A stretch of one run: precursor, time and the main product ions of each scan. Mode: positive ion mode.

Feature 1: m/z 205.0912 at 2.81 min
(163.0287 1.000)
(161.0666 0.845)
(181.0402 0.588)
(145.0185 0.456)
(119.0020 0.425)
(139.0534 0.373)
(100.9917 0.357)
(189.0436 0.314)
(183.0784 0.233)
(137.0148 0.220)
(148.0578 0.177)
(126.0434 0.166)
(174.9847 0.163)
(113.0359 0.137)

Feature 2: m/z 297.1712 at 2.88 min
(297.1712 1.000)
(279.1679 0.164)
(295.1549 0.125)
(215.0247 0.120)
(181.0496 0.101)
(295.1193 0.097)
(179.1194 0.080)
(197.0124 0.079)
(211.1458 0.050)
(193.1363 0.049)
(145.0518 0.043)
(179.0034 0.042)
(119.0860 0.040)
(280.1780 0.040)

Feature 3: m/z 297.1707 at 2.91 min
(297.1704 1.000)
(279.1668 0.128)
(261.1614 0.115)
(295.1559 0.106)
(295.1176 0.083)
(215.0247 0.065)
(233.1675 0.064)
(181.0513 0.063)
(197.0134 0.046)
(231.0534 0.039)
(169.0511 0.037)
(109.0661 0.036)
(123.0806 0.035)
(179.0060 0.033)

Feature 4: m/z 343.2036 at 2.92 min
(202.1085 1.000)
(105.0343 0.887)
(341.1982 0.574)
(145.0502 0.558)
(163.0773 0.480)
(181.0509 0.351)
(341.1671 0.212)
(323.1970 0.154)
(123.1174 0.142)
(203.0600 0.128)
(203.1121 0.127)
(299.1218 0.127)
(201.0456 0.124)
(231.0565 0.116)

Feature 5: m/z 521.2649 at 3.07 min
(521.2649 1.000)
(235.0888 0.167)
(359.1794 0.153)
(217.0782 0.075)
(267.1602 0.033)
(360.1833 0.025)
(199.0670 0.023)
(236.0924 0.014)
(281.1404 0.010)
(279.1255 0.009)
(277.1070 0.008)
(218.0810 0.006)

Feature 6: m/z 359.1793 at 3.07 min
(235.0885 1.000)
(217.0780 0.823)
(199.0670 0.264)
(233.0729 0.085)
(236.0924 0.082)
(181.0563 0.062)
(218.0806 0.059)
(163.0785 0.053)
(215.0620 0.053)
(105.0349 0.042)
(253.0994 0.032)
(200.0701 0.031)

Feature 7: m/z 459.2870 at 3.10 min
(89.0611 1.000)
(133.0879 0.902)
(253.1067 0.270)
(253.1447 0.254)
(233.0775 0.220)
(249.1140 0.219)
(177.1152 0.211)
(251.1304 0.148)
(457.2457 0.123)
(227.1308 0.122)
(252.1319 0.115)
(87.0463 0.099)
(134.0913 0.097)
(247.0911 0.085)

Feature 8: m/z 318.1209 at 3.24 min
(249.1166 1.000)
(149.0619 0.844)
(98.9770 0.817)
(167.0731 0.738)
(159.0840 0.531)
(187.0793 0.523)
(243.0936 0.477)
(151.0413 0.416)
(110.9770 0.413)
(150.0655 0.402)
(232.0304 0.367)
(128.9874 0.346)
(116.9875 0.338)
(225.0838 0.326)

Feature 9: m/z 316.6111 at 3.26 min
(149.0623 1.000)
(105.0356 0.427)
(167.0731 0.391)
(249.1170 0.387)
(98.9767 0.327)
(187.0792 0.201)
(159.0841 0.174)
(219.1052 0.173)
(232.0304 0.171)
(128.9882 0.163)
(110.9771 0.162)
(150.0665 0.139)
(116.9874 0.127)
(231.1054 0.114)

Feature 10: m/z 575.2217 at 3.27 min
(575.2220 1.000)
(249.1171 0.198)
(495.1637 0.081)
(572.3351 0.065)
(250.1202 0.054)
(251.1243 0.029)
(337.1118 0.024)
(167.0726 0.024)
(496.1669 0.024)
(477.1542 0.022)
(363.1362 0.020)
(181.0549 0.018)
(365.1436 0.017)
(443.1771 0.015)

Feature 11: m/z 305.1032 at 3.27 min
(181.0525 1.000)
(98.9774 0.457)
(164.0739 0.446)
(167.0733 0.431)
(249.1146 0.405)
(182.0585 0.396)
(136.0798 0.389)
(289.1470 0.328)
(159.0835 0.292)
(138.0945 0.274)
(237.0321 0.263)
(153.0602 0.242)
(219.0201 0.242)
(128.9875 0.197)

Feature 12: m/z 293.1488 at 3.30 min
(293.1489 1.000)
(251.0845 0.619)
(207.0586 0.563)
(277.1009 0.452)
(271.1364 0.359)
(181.0435 0.343)
(163.0307 0.339)
(161.0677 0.319)
(233.0749 0.284)
(189.0470 0.249)
(183.0821 0.176)
(291.1259 0.170)
(249.1213 0.153)
(174.0764 0.134)

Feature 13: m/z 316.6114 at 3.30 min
(149.0626 1.000)
(105.0358 0.465)
(249.1168 0.159)
(167.0743 0.136)
(150.0659 0.127)
(159.0832 0.083)
(265.1480 0.079)
(98.9760 0.076)
(187.0798 0.075)
(189.0962 0.059)
(137.0615 0.058)
(107.0499 0.054)
(95.0526 0.052)
(219.1020 0.051)

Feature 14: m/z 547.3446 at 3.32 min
(267.1624 1.000)
(307.1579 0.538)
(319.1139 0.496)
(301.1016 0.205)
(305.1428 0.202)
(337.1131 0.158)
(545.2772 0.141)
(263.0851 0.132)
(268.1649 0.092)
(89.0611 0.088)
(181.0525 0.080)
(133.0882 0.080)
(265.1461 0.078)
(285.1342 0.072)

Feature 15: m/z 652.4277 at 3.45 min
(133.0888 1.000)
(89.0618 0.506)
(177.1165 0.453)
(635.4016 0.253)
(652.4290 0.151)
(221.1439 0.090)
(636.4050 0.081)
(337.1137 0.079)
(134.0926 0.069)
(175.1010 0.057)
(307.1594 0.050)
(131.0727 0.049)
(178.1201 0.046)
(87.0462 0.043)

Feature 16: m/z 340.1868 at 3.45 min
(337.6804 1.000)
(338.1792 0.622)
(251.0851 0.588)
(340.1858 0.564)
(233.0760 0.499)
(207.0593 0.459)
(277.1022 0.457)
(240.0887 0.419)
(105.0359 0.333)
(167.0750 0.318)
(163.0807 0.311)
(164.0753 0.291)
(89.0613 0.281)
(337.1765 0.253)

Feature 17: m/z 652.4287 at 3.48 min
(133.0889 1.000)
(89.0619 0.541)
(469.2224 0.515)
(177.1165 0.463)
(337.1141 0.294)
(307.1585 0.283)
(465.1953 0.259)
(367.2178 0.219)
(635.4005 0.217)
(351.1882 0.186)
(467.2047 0.164)
(263.0865 0.158)
(289.1034 0.129)
(652.4289 0.129)

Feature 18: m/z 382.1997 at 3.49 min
(382.1995 1.000)
(379.6915 0.436)
(365.2034 0.334)
(245.0752 0.211)
(263.0865 0.204)
(379.1902 0.203)
(380.1922 0.192)
(305.1652 0.185)
(267.1284 0.184)
(347.1805 0.182)
(211.0998 0.176)
(99.0456 0.152)
(89.0621 0.149)
(375.2112 0.141)

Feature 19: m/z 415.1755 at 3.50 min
(263.0870 1.000)
(245.0760 0.974)
(227.0649 0.334)
(264.0909 0.114)
(246.0796 0.101)
(415.1754 0.081)
(209.0538 0.067)
(281.0979 0.064)
(189.0481 0.042)
(228.0687 0.033)
(173.0633 0.033)
(217.0914 0.033)

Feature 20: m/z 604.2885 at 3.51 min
(415.1757 1.000)
(263.0873 0.567)
(245.0763 0.276)
(416.1790 0.194)
(227.0652 0.076)
(264.0909 0.056)
(433.1863 0.049)
(417.1803 0.044)
(281.0983 0.036)

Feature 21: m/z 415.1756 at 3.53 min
(263.0873 1.000)
(245.0762 0.915)
(227.0653 0.319)
(264.0911 0.107)
(246.0799 0.097)
(281.0988 0.071)
(415.1754 0.065)
(209.0540 0.061)
(189.0480 0.049)

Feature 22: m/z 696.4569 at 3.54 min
(133.0893 1.000)
(511.2362 0.706)
(89.0620 0.514)
(177.1167 0.410)
(679.4301 0.187)
(509.2189 0.164)
(512.2400 0.145)
(341.1376 0.144)
(513.2507 0.142)
(409.2314 0.137)
(696.4537 0.130)
(445.1951 0.120)
(323.1243 0.118)
(221.1446 0.108)

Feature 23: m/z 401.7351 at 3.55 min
(89.0618 1.000)
(391.2047 0.788)
(99.0464 0.767)
(133.0896 0.741)
(167.0757 0.700)
(251.0879 0.643)
(379.1913 0.635)
(349.1940 0.624)
(305.1658 0.618)
(347.1776 0.609)
(245.0755 0.562)
(303.1492 0.527)
(375.2102 0.526)
(207.0596 0.501)

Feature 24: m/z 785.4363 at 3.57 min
(785.4369 1.000)
(307.1602 0.026)
(501.2245 0.022)
(445.1955 0.011)
(517.1860 0.009)
(309.1842 0.009)
(133.0891 0.008)
(291.1782 0.007)
(89.0617 0.007)
(268.1052 0.006)
(498.2172 0.005)

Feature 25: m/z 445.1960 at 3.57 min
(445.1978 1.000)
(443.2479 0.715)
(107.0519 0.506)
(233.0844 0.421)
(268.1041 0.401)
(317.1609 0.307)
(220.0390 0.276)
(177.0120 0.239)
(265.1476 0.229)
(291.1016 0.211)
(442.2537 0.171)
(133.0880 0.150)
(167.0737 0.145)
(99.0470 0.143)

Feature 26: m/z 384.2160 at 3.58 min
(384.2165 1.000)
(89.0618 0.309)
(381.7091 0.305)
(133.0895 0.238)
(382.2093 0.175)
(177.1166 0.135)
(107.0517 0.132)
(251.0872 0.124)
(381.2055 0.123)
(277.1031 0.083)
(207.0589 0.083)
(233.0761 0.080)
(359.6968 0.068)
(365.2073 0.062)

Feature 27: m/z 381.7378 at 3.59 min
(89.0618 1.000)
(107.0521 0.814)
(133.0892 0.753)
(251.0863 0.439)
(177.1168 0.381)
(379.2195 0.374)
(277.1037 0.365)
(207.0589 0.350)
(359.1922 0.319)
(379.1829 0.273)
(233.0759 0.261)
(177.0117 0.238)
(225.0492 0.217)
(218.1052 0.197)

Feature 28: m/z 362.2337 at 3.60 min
(345.1909 1.000)
(233.0985 0.349)
(346.1921 0.155)
(107.0514 0.132)
(163.0799 0.129)
(167.0749 0.128)
(247.1163 0.117)
(105.0366 0.116)
(219.0828 0.075)
(89.0622 0.074)
(220.0890 0.064)
(205.0669 0.062)
(317.1954 0.053)
(289.1618 0.052)

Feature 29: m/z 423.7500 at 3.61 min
(89.0619 1.000)
(133.0895 0.890)
(421.2368 0.774)
(99.0461 0.735)
(347.1775 0.608)
(393.2203 0.606)
(421.1981 0.564)
(391.2071 0.555)
(349.1937 0.543)
(401.2067 0.533)
(305.1666 0.530)
(251.0874 0.515)
(181.0543 0.465)
(87.0468 0.407)

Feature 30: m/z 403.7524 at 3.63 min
(133.0898 1.000)
(89.0623 0.854)
(177.1176 0.450)
(251.0878 0.404)
(277.1046 0.288)
(233.0753 0.268)
(381.2093 0.219)
(196.0925 0.193)
(207.0612 0.179)
(225.1523 0.178)
(218.1066 0.175)
(381.7090 0.173)
(144.0820 0.167)
(321.1331 0.161)

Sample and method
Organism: Homo sapiens
MS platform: impact
Material: feces
Method: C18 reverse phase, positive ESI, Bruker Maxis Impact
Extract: methanol-water (1:1)
Clinical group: healthy
Study: SEED Grants - - Fecal
Tags: GNPS, SEED Grants, Metabolomics, Fecal
